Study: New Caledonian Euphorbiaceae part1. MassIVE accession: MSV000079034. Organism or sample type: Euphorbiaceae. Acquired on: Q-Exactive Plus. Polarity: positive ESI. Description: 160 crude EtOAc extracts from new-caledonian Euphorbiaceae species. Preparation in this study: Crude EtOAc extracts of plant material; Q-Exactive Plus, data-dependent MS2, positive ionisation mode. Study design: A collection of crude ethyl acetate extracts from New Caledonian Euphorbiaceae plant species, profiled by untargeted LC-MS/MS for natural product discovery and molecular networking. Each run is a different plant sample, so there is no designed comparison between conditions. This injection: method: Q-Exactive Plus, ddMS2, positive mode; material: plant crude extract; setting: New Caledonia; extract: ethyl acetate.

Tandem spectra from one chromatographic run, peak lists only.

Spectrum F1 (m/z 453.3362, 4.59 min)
large (> 30 %): m/z 95.086, 107.086, 109.101, 119.086, 121.101, 133.101, 145.101, 147.117, 159.116, 161.132, 173.132, 187.148, 189.163, 201.163

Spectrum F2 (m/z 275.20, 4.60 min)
large (> 30 %): m/z 81.070, 91.055, 93.070, 105.070, 107.086, 119.086, 133.101, 145.101, 147.117, 177.054, 275.200
medium (5–30 %): m/z 95.086, 159.117, 203.033

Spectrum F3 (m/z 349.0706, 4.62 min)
large (> 30 %): m/z 275.070, 305.080, 319.060, 349.070
medium (5–30 %): m/z 217.064, 245.060, 247.075, 263.070, 276.074, 291.064, 303.065, 320.062, 331.059
small (≤ 5 %): m/z 321.076

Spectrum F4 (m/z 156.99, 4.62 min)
large (> 30 %): m/z 74.938, 115.964, 125.002
medium (5–30 %): m/z 92.948, 97.008, 106.992, 133.975
small (≤ 5 %): m/z 78.997

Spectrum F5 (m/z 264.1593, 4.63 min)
large (> 30 %): m/z 123.044, 166.050
medium (5–30 %): m/z 57.071, 95.049, 111.044, 149.023, 264.159
small (≤ 5 %): m/z 93.034, 124.047, 167.053

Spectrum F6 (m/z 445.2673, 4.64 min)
large (> 30 %): m/z 348.214, 445.267
medium (5–30 %): m/z 138.052, 235.130, 277.116, 302.209, 332.183, 349.216

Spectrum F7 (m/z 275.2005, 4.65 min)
large (> 30 %): m/z 67.055, 81.070, 91.055, 93.070, 95.086, 105.070, 107.086, 119.086, 133.101, 145.101, 147.117, 159.117, 275.200
medium (5–30 %): m/z 131.086

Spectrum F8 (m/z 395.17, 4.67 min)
large (> 30 %): m/z 98.097, 311.117
medium (5–30 %): m/z 182.154
small (≤ 5 %): m/z 312.120

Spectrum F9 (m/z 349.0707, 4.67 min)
large (> 30 %): m/z 275.070, 305.080, 319.060, 349.070
medium (5–30 %): m/z 63.961, 217.064, 245.059, 247.075, 263.070, 276.074, 291.065, 303.065, 320.063, 331.060

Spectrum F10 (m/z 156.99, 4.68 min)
large (> 30 %): m/z 74.938, 115.964, 125.003
medium (5–30 %): m/z 92.948, 97.008, 106.992, 133.975
small (≤ 5 %): m/z 78.997

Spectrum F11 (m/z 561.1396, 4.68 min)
large (> 30 %): m/z 461.086, 471.070, 501.117
medium (5–30 %): m/z 443.075, 444.081, 445.093, 454.070, 462.093, 468.084, 472.073, 475.102, 476.108, 486.096, 487.104

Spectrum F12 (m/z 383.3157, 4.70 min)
large (> 30 %): m/z 57.071, 67.055, 69.070, 71.086, 81.070, 93.070, 95.086, 97.102, 107.086, 109.101, 121.101, 211.205
medium (5–30 %): m/z 83.086, 85.101

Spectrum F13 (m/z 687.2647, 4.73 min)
large (> 30 %): m/z 249.127, 263.142, 273.127, 277.122, 291.138, 319.133
medium (5–30 %): m/z 259.112, 260.120, 274.131, 301.121, 305.153, 333.149, 355.131, 365.174

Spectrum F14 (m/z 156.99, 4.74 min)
large (> 30 %): m/z 74.938, 115.964, 125.003
medium (5–30 %): m/z 92.948, 97.008, 106.992, 133.975
small (≤ 5 %): m/z 78.997

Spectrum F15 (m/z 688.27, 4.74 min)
large (> 30 %): m/z 249.127, 273.127, 277.122, 291.137
medium (5–30 %): m/z 245.133, 250.131, 263.142, 274.129, 292.141, 301.122, 305.153, 319.130, 333.147, 365.175

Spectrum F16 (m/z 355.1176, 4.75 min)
large (> 30 %): m/z 135.044
medium (5–30 %): m/z 131.049, 161.060, 261.091, 339.991
small (≤ 5 %): m/z 173.059, 308.900

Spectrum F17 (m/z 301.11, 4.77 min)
large (> 30 %): m/z 105.034, 181.049, 268.068
medium (5–30 %): m/z 155.070, 267.065, 269.071

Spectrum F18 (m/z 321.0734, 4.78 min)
large (> 30 %): m/z 63.825
medium (5–30 %): m/z 80.449, 81.071, 96.775, 110.201, 297.092, 321.073
small (≤ 5 %): m/z 51.619

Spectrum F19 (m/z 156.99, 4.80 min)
large (> 30 %): m/z 74.938, 115.964, 125.003
medium (5–30 %): m/z 92.948, 97.008, 106.992, 133.975
small (≤ 5 %): m/z 78.997

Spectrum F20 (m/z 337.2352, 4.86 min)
large (> 30 %): m/z 337.235
medium (5–30 %): m/z 95.086, 109.101, 123.081, 181.016, 209.011, 227.021, 243.145

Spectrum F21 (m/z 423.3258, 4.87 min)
large (> 30 %): m/z 85.065, 95.086, 107.086, 109.101, 121.101, 133.101, 135.117, 145.101, 147.117, 159.117, 173.133, 175.148, 187.148, 203.143

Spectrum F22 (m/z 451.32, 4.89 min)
large (> 30 %): m/z 171.117, 173.132, 217.122
medium (5–30 %): m/z 63.901, 95.086, 107.086, 109.101, 119.086, 121.101, 133.101, 161.132, 213.164, 259.168, 405.315

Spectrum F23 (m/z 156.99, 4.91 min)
large (> 30 %): m/z 74.938, 115.964
medium (5–30 %): m/z 92.948, 97.008, 106.992, 125.003, 133.974

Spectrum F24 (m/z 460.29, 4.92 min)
large (> 30 %): m/z 138.052, 362.230, 363.233, 460.287
medium (5–30 %): m/z 119.086, 135.080, 249.146, 277.115, 316.224, 317.227, 345.216, 431.288
small (≤ 5 %): m/z 205.156, 432.291

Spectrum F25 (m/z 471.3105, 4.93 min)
large (> 30 %): m/z 95.086, 107.086, 109.101, 119.086, 121.101, 135.117, 145.101, 173.133, 175.148, 187.148, 189.164, 191.143, 215.179, 227.179

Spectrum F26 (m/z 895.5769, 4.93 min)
large (> 30 %): m/z 459.283
medium (5–30 %): m/z 138.052, 277.116, 362.230, 431.289, 460.286

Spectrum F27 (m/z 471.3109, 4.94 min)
large (> 30 %): m/z 95.086, 107.086, 109.101, 119.086, 121.101, 123.117, 133.101, 135.117, 145.101, 173.132, 175.148, 187.148, 191.143, 215.179

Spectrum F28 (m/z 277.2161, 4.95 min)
large (> 30 %): m/z 67.055, 79.055, 81.070, 93.070, 95.086, 107.086, 121.101, 135.117
medium (5–30 %): m/z 83.086, 105.070, 111.080, 119.086, 133.101, 149.133

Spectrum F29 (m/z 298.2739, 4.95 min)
large (> 30 %): m/z 55.055, 67.055, 69.070, 79.055, 81.070, 83.086, 93.070, 95.086, 97.102, 107.086, 109.101, 125.096, 135.117, 280.263

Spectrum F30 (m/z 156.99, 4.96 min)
large (> 30 %): m/z 74.938, 115.964
medium (5–30 %): m/z 92.948, 97.008, 106.992, 125.002, 133.975
